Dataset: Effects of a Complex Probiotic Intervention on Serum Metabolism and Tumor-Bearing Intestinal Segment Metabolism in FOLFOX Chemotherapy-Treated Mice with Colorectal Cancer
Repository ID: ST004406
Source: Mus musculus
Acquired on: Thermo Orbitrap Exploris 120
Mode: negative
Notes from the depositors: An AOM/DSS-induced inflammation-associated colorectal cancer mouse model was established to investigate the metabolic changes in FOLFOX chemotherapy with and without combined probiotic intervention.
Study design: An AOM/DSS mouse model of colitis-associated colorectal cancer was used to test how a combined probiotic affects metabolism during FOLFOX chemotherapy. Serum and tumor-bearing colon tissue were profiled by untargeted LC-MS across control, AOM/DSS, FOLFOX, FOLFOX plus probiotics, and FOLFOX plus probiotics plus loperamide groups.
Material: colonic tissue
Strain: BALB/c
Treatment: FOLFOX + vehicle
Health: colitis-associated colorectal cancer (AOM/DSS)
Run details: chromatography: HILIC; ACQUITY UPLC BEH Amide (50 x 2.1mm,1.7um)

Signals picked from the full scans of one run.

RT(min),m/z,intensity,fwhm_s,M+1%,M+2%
0.21,489.276,2.5e6,2,29,-
0.22,465.302,1.0e8,2,31,3
0.22,187.006,6.0e7,3,7,4
0.22,172.991,2.9e7,3,6,4
0.22,265.147,2.6e7,3,12,4
0.22,293.178,1.8e7,3,15,-
0.22,309.173,7.4e6,3,16,-
0.22,463.287,6.3e6,2,29,-
0.22,337.204,3.9e6,2,-,-
0.22,215.001,3.2e6,4,-,-
0.22,550.280,2.3e6,2,-,-
0.22,505.334,2.2e6,2,-,-
0.22,381.230,2.0e6,3,-,-
0.22,473.281,1.9e6,3,-,-
0.22,365.032,1.9e6,3,-,-
0.23,187.041,8.0e7,3,6,-
0.23,325.183,6.7e7,3,20,4
0.23,311.167,5.7e7,3,18,4
0.23,339.198,4.2e7,3,21,4
0.23,186.045,2.0e7,2,-,-
0.23,213.149,5.0e6,3,-,-
0.23,201.057,4.3e6,3,-,-
0.23,353.199,3.7e6,3,-,-
0.23,190.051,3.0e6,2,-,-
0.23,349.001,2.7e6,4,16,-
0.23,287.999,2.6e6,3,-,-
0.23,481.297,2.3e6,3,-,-
0.23,351.016,2.1e6,3,-,-
0.24,212.001,1.4e8,4,9,5
0.24,297.152,1.4e7,3,19,-
0.25,239.059,2.3e7,3,-,-
0.25,223.027,2.1e7,3,-,-
0.25,313.077,1.6e7,3,-,-
0.25,112.985,1.6e7,3,-,-
0.25,677.533,1.5e7,2,-,-
0.25,675.518,1.4e7,2,-,-
0.25,165.040,1.4e7,3,-,-
0.25,701.533,9.2e6,2,-,-
0.25,704.553,8.1e6,2,-,-
0.25,303.051,7.2e6,3,-,-
0.25,141.016,5.7e6,13,-,-
0.25,297.046,3.2e6,2,-,-
0.25,240.058,2.9e6,3,-,-
0.25,209.154,2.4e6,2,-,-
0.25,683.523,2.3e6,3,-,-
0.25,224.026,2.2e6,3,-,-
0.25,302.055,1.8e6,3,-,-
0.26,437.289,2.9e7,3,-,-
0.26,461.289,2.7e7,2,-,-
0.26,309.221,1.2e7,3,-,-
0.26,211.133,1.2e7,2,-,-
0.26,285.221,1.1e7,3,-,-
0.26,205.159,4.5e6,3,-,-
0.26,413.199,4.2e6,3,-,-
0.26,257.138,3.1e6,5,-,-
0.26,217.017,2.6e6,3,-,-
0.26,233.011,1.9e6,3,-,-
0.26,203.001,1.8e6,3,-,-
0.28,841.498,1.8e8,2,52,-
0.28,869.528,9.3e7,2,49,-
0.28,843.512,8.5e7,2,44,-
0.28,415.305,7.1e7,2,-,-
0.28,239.128,4.7e7,2,-,-
0.28,195.138,1.8e7,2,-,-
0.28,495.276,6.5e6,3,-,-
0.28,82.954,1.7e6,5,-,-
0.29,794.502,8.0e7,2,-,-
0.29,797.527,4.7e7,2,36,-
0.29,429.193,2.2e6,3,-,-
0.30,771.514,4.4e8,3,47,-
0.30,773.529,2.1e8,3,43,-
0.30,747.514,4.1e7,2,51,-
0.30,187.050,1.7e7,4,-,-
0.30,359.294,1.5e7,4,20,-
0.30,357.278,6.8e6,3,-,-
0.30,611.501,5.9e6,4,49,-
0.30,613.517,5.5e6,3,-,-
0.30,355.262,5.4e6,5,-,-
0.30,137.024,3.3e6,2,-,-
0.31,303.231,7.1e8,3,22,2
0.31,281.247,7.0e8,5,19,2
0.31,279.231,5.6e8,6,19,-
0.31,327.231,4.6e8,3,23,-
0.31,255.232,3.7e8,7,17,1
0.31,283.263,1.9e8,6,20,2
0.31,331.263,1.3e8,4,24,-
0.31,305.247,8.0e7,5,20,-
0.31,329.248,6.4e7,4,25,-
0.31,253.216,5.6e7,7,14,5
0.31,307.263,4.6e7,5,23,-
0.31,293.175,3.6e7,2,20,-
0.31,722.510,2.8e7,4,40,15
0.31,309.278,2.6e7,5,22,-
0.31,746.507,2.5e7,2,-,-
0.31,295.226,1.9e7,3,-,-
0.31,585.486,1.3e7,4,40,-
0.31,301.216,1.2e7,2,22,-
0.31,277.216,1.2e7,7,20,36
0.31,537.487,1.1e7,2,-,-
0.31,583.470,1.1e7,2,-,-
0.31,559.471,1.0e7,2,31,-
0.31,766.536,1.0e7,2,-,-
0.31,840.573,9.8e6,2,60,-
0.31,750.540,9.4e6,4,-,-
0.31,269.247,8.4e6,8,-,-
0.31,157.123,8.3e6,3,-,-
0.31,535.471,8.3e6,2,41,-
0.31,762.505,8.2e6,3,43,-
0.31,562.490,7.7e6,2,-,-
0.31,564.505,7.4e6,2,-,-
0.31,868.603,6.4e6,2,65,-
0.31,738.505,5.6e6,3,-,-
0.31,764.518,5.2e6,2,46,-
0.31,507.272,4.8e6,2,-,-
0.31,295.263,4.7e6,5,-,-
0.31,817.576,4.5e6,3,-,-
0.31,788.518,4.3e6,2,-,-
0.31,790.533,4.0e6,2,-,-
0.31,251.200,4.0e6,7,-,-
0.31,333.280,3.8e6,6,-,-
0.31,321.242,3.7e6,2,-,-
0.31,337.310,3.1e6,5,-,-
0.31,819.591,3.1e6,3,-,-
0.31,539.502,3.0e6,6,-,-
0.31,241.180,2.1e6,2,-,-
0.31,786.502,1.8e6,2,-,-
0.31,1062.806,1.7e6,3,-,-
0.32,414.211,3.1e6,3,-,-
0.33,174.055,1.2e7,5,11,-
0.33,363.250,2.2e6,4,37,-
0.33,421.258,1.8e6,6,-,-
0.34,119.975,6.8e6,3,-,-
0.34,249.006,3.3e6,6,-,-
0.34,146.965,2.3e6,9,-,-
0.34,385.234,1.8e6,5,-,-
0.35,254.980,9.6e7,2,6,4
0.35,377.235,3.6e6,5,31,-
0.35,175.024,3.0e6,2,-,-
0.35,399.219,1.8e6,5,25,-
0.36,188.034,5.3e6,7,14,-
0.36,375.219,2.6e6,5,23,-
0.38,516.258,2.0e7,3,33,-
0.38,492.258,1.8e7,3,29,-
0.38,119.976,1.1e7,11,-,-
0.38,223.996,8.2e6,3,6,30
0.38,263.022,5.0e6,3,10,-
0.38,520.289,3.7e6,3,24,-
0.38,241.216,3.3e6,8,16,-
0.38,511.471,3.2e6,3,-,-
0.38,116.928,2.8e6,14,-,-
0.38,518.274,2.5e6,3,-,-
0.38,255.249,2.0e6,5,-,-
0.39,251.015,4.1e7,3,7,2
0.39,127.998,1.8e7,3,5,-
0.39,470.274,1.2e7,3,24,-
0.39,227.201,1.1e7,3,15,-
0.39,468.258,1.0e7,3,26,-
0.39,188.019,8.2e6,4,7,-
0.39,444.258,6.5e6,3,39,10
0.39,347.258,5.2e6,3,25,-
0.39,199.169,4.3e6,3,-,-
0.39,472.290,4.0e6,3,-,-
0.39,225.185,3.5e6,3,17,-
0.39,116.035,3.3e6,3,-,-
0.39,399.273,2.8e6,5,-,-
0.39,373.258,2.7e6,3,-,-
0.39,397.258,2.5e6,3,25,-
0.39,223.169,2.4e6,3,-,-
0.39,249.185,1.9e6,3,-,-
0.40,319.226,5.9e7,3,21,-
0.40,343.226,1.6e7,3,26,-
0.40,508.253,9.3e6,3,-,-
0.40,254.071,8.8e6,3,28,-
0.40,321.242,7.4e6,3,24,-
0.40,358.240,6.5e6,2,-,-
0.40,171.056,5.7e6,4,10,-
0.40,171.138,5.5e6,3,-,-
0.40,163.039,4.9e6,3,-,-
0.40,323.258,4.4e6,3,-,-
0.40,271.227,4.0e6,4,-,-
0.40,88.004,3.8e6,5,-,-
0.40,345.242,3.7e6,3,-,-
0.40,532.253,2.8e6,2,-,-
0.40,197.154,1.8e6,3,-,-
0.40,185.154,1.8e6,3,-,-
0.41,295.226,4.9e7,3,19,-
0.41,747.515,2.0e7,2,44,11
0.41,297.242,6.8e6,3,18,-
0.41,745.500,5.0e6,3,-,-
0.41,307.226,3.4e6,3,-,-
0.41,484.253,2.9e6,3,-,-
0.41,309.169,2.5e6,3,-,-
0.41,407.242,2.0e6,3,-,-
0.41,299.258,2.0e6,4,-,-
0.42,157.123,6.6e7,3,11,-
0.42,293.174,4.6e7,3,18,-
0.42,499.216,8.4e6,2,28,-
0.42,342.246,6.2e6,2,21,-
0.42,236.104,5.5e6,2,-,-
0.42,129.055,5.3e6,3,6,-
